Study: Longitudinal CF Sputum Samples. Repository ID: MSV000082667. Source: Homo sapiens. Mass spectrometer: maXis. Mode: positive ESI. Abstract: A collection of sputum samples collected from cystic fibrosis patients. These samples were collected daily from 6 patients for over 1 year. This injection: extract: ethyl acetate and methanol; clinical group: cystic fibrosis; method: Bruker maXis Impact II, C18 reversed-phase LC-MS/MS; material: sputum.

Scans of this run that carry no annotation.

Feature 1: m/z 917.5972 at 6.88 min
<peaks>
#1 104.1112   12
#2 184.0768   4
#3 253.1191   3
#4 284.2856   6
#5 308.3199   3
#6 339.2891   52
#7 340.2949   7
#8 395.2523   4
#9 419.2548   5
#10 420.2512   6
#11 420.2852   5
#12 438.2964   51
#13 439.2993   12
#14 439.4131   4
#15 445.2616   3
#16 462.2949   21
#17 463.3011   5
#18 464.3042   5
#19 480.3058   100
#20 481.3094   21
#21 482.2564   8
#22 482.3596   65
#23 483.2634   4
#24 483.3607   26
#25 484.3763   3
#26 495.8168   4
#27 504.3381   5
#28 522.3607   4
#29 523.3533   6
#30 544.3419   8
#31 545.3403   4
#32 605.5638   5
</peaks>

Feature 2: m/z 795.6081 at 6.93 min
<peaks>
#1 184.0744   100
#2 185.0754   4
#3 188.0253   3
#4 354.2921   4
#5 595.4573   3
#6 605.5423   6
#7 606.5599   22
#8 607.5548   17
#9 608.5636   3
#10 653.5521   3
#11 795.6006   3
</peaks>

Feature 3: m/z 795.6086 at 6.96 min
<peaks>
#1 135.1175   4
#2 184.0743   100
#3 185.0770   12
#4 340.2888   4
#5 605.5517   8
#6 606.5554   35
#7 607.5556   19
#8 608.5668   7
#9 653.5616   5
#10 795.6036   8
</peaks>

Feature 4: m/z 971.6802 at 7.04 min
<peaks>
#1 104.1094   5
#2 136.0780   5
#3 277.0998   4
#4 281.0969   4
#5 295.1514   5
#6 310.3079   4
#7 353.2691   4
#8 353.2969   4
#9 365.3055   5
#10 366.3127   4
#11 385.1528   4
#12 387.2038   4
#13 464.3114   62
#14 465.3096   6
#15 505.3659   4
#16 506.3236   15
#17 506.3524   25
#18 507.3271   7
#19 507.3680   4
#20 507.3950   4
#21 508.2795   26
#22 508.3739   100
#23 509.2775   8
#24 509.3902   14
#25 510.2757   5
#26 510.3775   17
#27 511.3680   5
#28 530.3599   10
#29 611.5203   5
#30 630.6078   4
#31 698.5148   4
#32 716.3959   4
#33 723.7062   4
#34 783.5651   7
#35 852.4629   6
#36 888.9384   5
</peaks>

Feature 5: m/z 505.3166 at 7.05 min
<peaks>
#1 104.1101   100
#2 125.0019   22
#3 181.0269   13
#4 184.0745   54
#5 240.1026   11
#6 291.2672   4
#7 334.3094   3
#8 361.2724   5
#9 365.3045   19
#10 366.3072   8
#11 447.2542   4
#12 475.2173   3
#13 475.8015   3
#14 490.3619   10
#15 492.3374   3
</peaks>

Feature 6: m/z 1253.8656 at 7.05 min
<peaks>
#1 173.0279   10
#2 184.0727   13
#3 258.3125   7
#4 460.5648   6
#5 464.1767   8
#6 464.3151   100
#7 464.4303   9
#8 465.3149   47
#9 466.2897   10
#10 506.3562   12
#11 508.3744   7
#12 510.3427   8
#13 528.1846   8
#14 530.3658   6
#15 532.3353   7
#16 604.5370   7
#17 605.5422   28
#18 606.5361   11
#19 606.7847   6
#20 607.5671   11
#21 657.2687   7
#22 735.2184   9
#23 786.6116   14
#24 787.6020   19
#25 788.6050   43
#26 789.6213   37
#27 790.5562   38
#28 791.5565   17
#29 792.5684   7
#30 794.5766   17
#31 1022.6062   7
#32 1141.1202   9
#33 1168.4366   6
#34 1234.0884   9
#35 1250.7428   8
#36 1253.8593   12
</peaks>

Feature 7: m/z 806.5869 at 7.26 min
<peaks>
#1 120.0832   4
#2 137.0966   4
#3 146.9830   5
#4 149.1368   6
#5 164.0076   4
#6 164.9990   4
#7 165.0856   4
#8 175.1512   5
#9 177.1683   4
#10 184.0728   100
#11 185.0765   12
#12 205.1561   5
#13 207.9964   5
#14 215.1427   4
#15 262.9812   4
#16 266.2563   4
#17 337.2676   7
#18 339.2837   5
#19 341.3125   4
#20 361.2735   29
#21 361.3152   4
#22 362.2751   9
#23 389.3038   5
#24 427.2526   4
#25 603.5390   12
#26 604.5333   6
#27 605.5445   12
#28 619.5580   9
#29 623.5028   8
#30 625.5153   7
#31 626.5126   4
#32 667.5950   6
#33 668.6170   5
#34 747.4909   6
#35 749.5097   6
#36 768.5009   4
</peaks>

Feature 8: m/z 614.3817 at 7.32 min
<peaks>
#1 121.0984   7
#2 126.0575   14
#3 127.0396   6
#4 138.0570   41
#5 138.0812   10
#6 144.0661   5
#7 145.0493   5
#8 168.0658   48
#9 169.0703   14
#10 169.0911   10
#11 186.0765   42
#12 204.0867   33
#13 223.1288   6
#14 252.2649   13
#15 264.2660   100
#16 265.2706   16
#17 269.1728   6
#18 282.2809   9
#19 286.3112   9
#20 315.0507   6
#21 335.2181   6
#22 337.1152   10
#23 343.2083   6
#24 366.1402   25
#25 369.1953   6
#26 391.1497   6
#27 490.4997   6
#28 502.4958   15
#29 503.4984   11
#30 505.5107   7
#31 520.5060   32
#32 521.5107   10
#33 538.2922   6
#34 538.5139   13
#35 553.2344   6
#36 612.3477   6
</peaks>

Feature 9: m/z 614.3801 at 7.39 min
<peaks>
#1 85.0318   6
#2 126.0620   10
#3 138.0564   72
#4 144.0721   6
#5 168.0669   58
#6 169.0674   9
#7 186.0770   38
#8 193.0644   5
#9 204.0903   18
#10 206.0902   7
#11 231.1170   5
#12 244.1210   5
#13 254.1300   5
#14 256.2666   6
#15 264.2672   100
#16 265.2686   7
#17 266.2727   5
#18 267.2690   7
#19 282.2769   7
#20 362.2950   5
#21 366.1387   24
#22 367.1640   5
#23 490.4937   6
#24 493.1483   5
#25 502.4984   19
#26 503.4968   9
#27 504.5089   6
#28 505.5128   7
#29 520.5038   44
#30 520.5905   5
#31 521.5176   16
#32 522.5048   6
#33 547.8580   7
#34 551.3160   6
#35 559.3557   5
#36 611.3839   5
</peaks>

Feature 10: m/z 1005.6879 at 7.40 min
<peaks>
#1 169.0696   7
#2 186.1031   8
#3 204.0931   12
#4 226.0525   9
#5 267.1574   7
#6 348.1941   7
#7 408.2284   6
#8 422.2731   9
#9 464.3089   8
#10 482.3323   12
#11 502.3182   8
#12 524.3666   100
#13 525.3729   43
#14 526.3636   8
#15 527.3232   7
#16 529.3348   11
#17 546.1931   6
#18 546.3438   26
#19 605.5478   16
#20 657.5363   7
#21 668.3995   10
#22 671.0607   11
#23 711.5361   7
#24 743.5125   6
#25 749.8835   7
#26 770.5047   9
#27 782.5510   6
#28 796.5063   8
#29 807.5798   7
#30 816.4637   6
#31 833.6202   9
#32 834.3602   7
#33 853.9878   7
#34 908.2414   9
#35 912.4709   6
#36 992.5467   7
</peaks>

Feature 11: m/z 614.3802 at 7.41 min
<peaks>
#1 131.0861   4
#2 138.0575   69
#3 144.0666   8
#4 163.0819   5
#5 168.0660   46
#6 169.0678   6
#7 186.0767   16
#8 204.0884   32
#9 252.2691   4
#10 264.2674   100
#11 265.2681   14
#12 266.2741   5
#13 282.2768   10
#14 283.2859   3
#15 311.0042   4
#16 321.1348   3
#17 366.1346   17
#18 395.1760   4
#19 401.2314   4
#20 448.8398   4
#21 451.2669   4
#22 490.4955   6
#23 502.4917   10
#24 503.4978   7
#25 504.5063   6
#26 520.5052   42
#27 521.5130   20
#28 522.5086   3
</peaks>

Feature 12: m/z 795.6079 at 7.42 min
<peaks>
#1 184.0741   100
#2 185.0788   8
#3 605.5544   5
#4 606.5480   12
#5 607.5566   11
#6 608.5537   5
#7 795.6136   6
</peaks>
